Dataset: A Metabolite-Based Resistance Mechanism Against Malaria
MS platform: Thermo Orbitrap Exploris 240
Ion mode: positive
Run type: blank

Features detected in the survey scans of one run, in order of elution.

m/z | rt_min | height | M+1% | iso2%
368.264 | 16.67 | 2.0e4 | - | -
890.468 | 16.68 | 4.0e4 | - | -
845.941 | 16.68 | 2.5e4 | - | -
801.207 | 16.68 | 2.2e4 | - | -
723.336 | 16.68 | 2.0e4 | - | -
799.422 | 16.70 | 1.0e5 | - | -
757.351 | 16.70 | 6.6e4 | - | -
843.500 | 16.70 | 6.4e4 | - | -
893.235 | 16.70 | 4.5e4 | - | -
805.527 | 16.70 | 2.7e4 | - | -
181.988 | 16.70 | 2.5e4 | - | -
761.598 | 16.70 | 1.8e4 | - | -
890.528 | 16.72 | 7.4e4 | - | -
757.100 | 16.72 | 4.0e4 | - | -
891.235 | 16.72 | 3.5e4 | - | -
892.174 | 16.72 | 2.9e4 | - | -
299.963 | 16.73 | 3.8e4 | - | -
840.274 | 16.73 | 3.0e4 | - | -
723.239 | 16.73 | 2.7e4 | - | -
796.208 | 16.73 | 2.6e4 | - | -
233.078 | 16.73 | 2.0e4 | - | -
250.960 | 16.73 | 1.8e4 | - | -
169.045 | 16.75 | 6.4e4 | - | -
110.008 | 16.75 | 4.2e4 | - | -
849.934 | 16.75 | 2.3e4 | - | -
265.015 | 16.75 | 2.0e4 | - | -
277.200 | 16.75 | 2.0e4 | - | -
338.253 | 16.75 | 1.8e4 | - | -
298.965 | 16.75 | 1.7e4 | - | -
153.032 | 16.76 | 7.6e4 | - | -
844.887 | 16.76 | 3.2e4 | - | -
799.945 | 16.76 | 2.5e4 | - | -
155.030 | 16.76 | 2.5e4 | - | -
797.422 | 16.76 | 2.2e4 | - | -
128.019 | 16.76 | 2.2e4 | - | -
326.924 | 16.76 | 1.8e4 | - | -
239.966 | 16.76 | 1.6e4 | - | -
520.331 | 16.76 | 1.3e4 | - | -
893.411 | 16.78 | 4.3e4 | - | -
757.401 | 16.78 | 4.1e4 | - | -
847.051 | 16.78 | 3.2e4 | - | -
97.039 | 16.78 | 1.3e4 | - | -
843.611 | 16.79 | 8.4e4 | 51 | -
152.036 | 16.79 | 6.1e4 | - | -
799.527 | 16.79 | 4.3e4 | - | -
844.054 | 16.79 | 3.8e4 | - | -
757.948 | 16.79 | 2.4e4 | - | -
796.261 | 16.79 | 2.3e4 | - | -
844.326 | 16.79 | 1.9e4 | - | -
187.984 | 16.79 | 1.8e4 | - | -
272.941 | 16.79 | 1.5e4 | - | -
267.171 | 16.79 | 1.4e4 | - | -
797.052 | 16.81 | 1.3e5 | - | -
841.444 | 16.81 | 1.2e5 | - | -
761.648 | 16.81 | 3.1e4 | - | -
723.287 | 16.81 | 2.5e4 | - | -
244.190 | 16.81 | 1.7e4 | - | -
802.522 | 16.81 | 1.6e4 | - | -
146.081 | 16.81 | 1.5e4 | - | -
757.200 | 16.83 | 4.6e4 | - | -
168.123 | 16.83 | 4.3e4 | - | -
797.893 | 16.83 | 3.3e4 | - | -
124.039 | 16.83 | 1.8e4 | - | -
614.482 | 16.83 | 1.3e4 | - | -
893.469 | 16.84 | 3.4e4 | - | -
759.700 | 16.84 | 2.2e4 | - | -
799.580 | 16.86 | 5.2e4 | - | -
138.091 | 16.86 | 1.5e4 | - | -
759.551 | 16.87 | 6.0e4 | - | -
759.149 | 16.87 | 3.6e4 | 118 | -
762.395 | 16.87 | 2.4e4 | - | -
893.352 | 16.89 | 6.1e4 | - | -
723.382 | 16.89 | 3.0e4 | - | -
796.790 | 16.89 | 2.2e4 | - | -
204.087 | 16.89 | 1.6e4 | - | -
757.251 | 16.90 | 9.9e4 | - | -
799.264 | 16.90 | 7.8e4 | - | -
842.553 | 16.90 | 5.1e4 | - | -
843.388 | 16.90 | 4.2e4 | 107 | -
842.720 | 16.90 | 4.0e4 | - | -
842.665 | 16.90 | 2.9e4 | - | -
802.416 | 16.90 | 1.9e4 | - | -
759.602 | 16.92 | 3.4e4 | - | -
893.819 | 16.92 | 2.8e4 | - | -
762.150 | 16.92 | 1.9e4 | - | -
841.611 | 16.93 | 4.5e4 | - | -
841.000 | 16.93 | 4.3e4 | - | -
799.633 | 16.93 | 4.1e4 | - | -
158.961 | 16.93 | 3.8e4 | - | -
845.001 | 16.93 | 3.5e4 | - | -
857.467 | 16.93 | 3.5e4 | - | -
893.176 | 16.93 | 3.4e4 | - | -
757.350 | 16.93 | 3.1e4 | - | -
846.720 | 16.93 | 3.0e4 | - | -
844.777 | 16.93 | 2.9e4 | - | -
145.133 | 16.93 | 2.1e4 | - | -
891.703 | 16.93 | 1.9e4 | - | -
843.721 | 16.95 | 8.6e4 | - | -
842.499 | 16.95 | 4.4e4 | 88 | -
800.209 | 16.95 | 4.3e4 | - | -
893.234 | 16.95 | 3.1e4 | - | -
842.444 | 16.95 | 2.7e4 | - | -
857.267 | 16.95 | 2.5e4 | 126 | -
273.167 | 16.95 | 2.2e4 | - | -
540.446 | 16.95 | 1.7e4 | - | -
209.138 | 16.95 | 1.7e4 | - | -
799.527 | 16.96 | 4.6e4 | - | -
841.667 | 16.96 | 4.4e4 | - | -
187.984 | 16.96 | 1.8e4 | - | -
892.115 | 16.98 | 2.1e4 | - | -
114.055 | 16.98 | 1.9e4 | - | -
145.954 | 16.98 | 1.8e4 | - | -
139.050 | 16.98 | 1.6e4 | - | -
799.105 | 17.00 | 5.0e4 | - | -
800.050 | 17.00 | 4.3e4 | - | -
893.935 | 17.00 | 3.9e4 | - | -
841.722 | 17.00 | 2.9e4 | - | -
894.703 | 17.00 | 2.7e4 | - | -
797.419 | 17.00 | 2.6e4 | - | -
193.143 | 17.00 | 2.5e4 | - | -
76.075 | 17.00 | 2.3e4 | - | -
163.133 | 17.00 | 2.3e4 | - | -
759.300 | 17.01 | 5.0e4 | - | -
847.662 | 17.01 | 2.4e4 | - | -
800.735 | 17.01 | 2.2e4 | - | -
151.096 | 17.03 | 1.0e5 | - | -
844.608 | 17.03 | 3.7e4 | - | -
802.048 | 17.03 | 3.3e4 | - | -
844.553 | 17.03 | 3.0e4 | - | -
328.232 | 17.03 | 2.2e4 | - | -
842.943 | 17.03 | 2.1e4 | - | -
847.548 | 17.03 | 2.1e4 | - | -
847.107 | 17.03 | 2.0e4 | 71 | -
844.327 | 17.04 | 3.0e4 | - | -
199.987 | 17.04 | 3.0e4 | - | -
797.471 | 17.04 | 2.8e4 | - | -
892.999 | 17.04 | 2.6e4 | - | -
805.630 | 17.04 | 2.1e4 | - | -
758.349 | 17.04 | 1.9e4 | - | -
187.981 | 17.04 | 1.4e4 | - | -
799.316 | 17.06 | 6.7e4 | - | -
759.351 | 17.06 | 6.0e4 | - | -
799.369 | 17.07 | 6.5e4 | - | -
520.332 | 17.07 | 1.7e4 | - | -
267.171 | 17.07 | 1.3e4 | - | -
841.999 | 17.07 | 1.3e4 | - | -
797.158 | 17.09 | 8.5e4 | - | -
799.893 | 17.09 | 4.9e4 | - | -
798.579 | 17.09 | 2.9e4 | - | -
842.778 | 17.09 | 2.9e4 | - | -
152.947 | 17.09 | 1.9e4 | - | -
844.055 | 17.10 | 4.2e4 | - | -
844.884 | 17.10 | 3.4e4 | - | -
723.240 | 17.10 | 2.4e4 | - | -
806.311 | 17.10 | 2.3e4 | - | -
250.177 | 17.10 | 1.5e4 | - | -
890.941 | 17.12 | 8.7e4 | - | -
890.881 | 17.12 | 8.4e4 | - | -
843.667 | 17.12 | 6.4e4 | - | -
843.055 | 17.12 | 2.6e4 | - | -
846.939 | 17.12 | 2.6e4 | - | -
315.941 | 17.12 | 1.9e4 | - | -
843.445 | 17.14 | 4.5e4 | 78 | -
842.889 | 17.14 | 3.1e4 | - | -
306.306 | 17.14 | 1.5e4 | - | -
254.159 | 17.14 | 1.3e4 | - | -
890.705 | 17.15 | 1.0e5 | - | -
890.646 | 17.15 | 9.4e4 | - | -
797.316 | 17.15 | 8.3e4 | - | -
893.411 | 17.15 | 3.8e4 | - | -
891.176 | 17.15 | 2.8e4 | - | -
802.103 | 17.15 | 2.2e4 | - | -
208.133 | 17.15 | 2.2e4 | - | -
888.232 | 17.15 | 2.0e4 | - | -
857.367 | 17.15 | 1.9e4 | - | -
268.104 | 17.15 | 1.9e4 | - | -
155.106 | 17.15 | 1.7e4 | - | -
145.170 | 17.15 | 1.4e4 | - | -
126.055 | 17.15 | 1.2e4 | - | -
844.384 | 17.17 | 3.2e4 | - | -
149.952 | 17.17 | 2.9e4 | - | -
272.185 | 17.17 | 1.8e4 | - | -
890.587 | 17.18 | 7.8e4 | - | -
757.351 | 17.18 | 7.0e4 | - | -
799.683 | 17.18 | 3.8e4 | - | -
846.775 | 17.18 | 3.5e4 | - | -
892.291 | 17.18 | 3.1e4 | - | -
894.054 | 17.18 | 2.9e4 | - | -
843.999 | 17.18 | 2.7e4 | - | -
307.889 | 17.18 | 1.9e4 | - | -
95.060 | 17.18 | 1.7e4 | - | -
420.331 | 17.18 | 1.5e4 | - | -
796.948 | 17.20 | 8.9e4 | - | -
797.263 | 17.20 | 6.3e4 | - | -
210.112 | 17.20 | 3.9e4 | - | -
844.110 | 17.20 | 3.2e4 | 88 | -
844.215 | 17.20 | 2.9e4 | - | -
845.941 | 17.20 | 1.9e4 | - | -
139.050 | 17.20 | 1.6e4 | - | -
797.053 | 17.21 | 1.0e5 | - | -
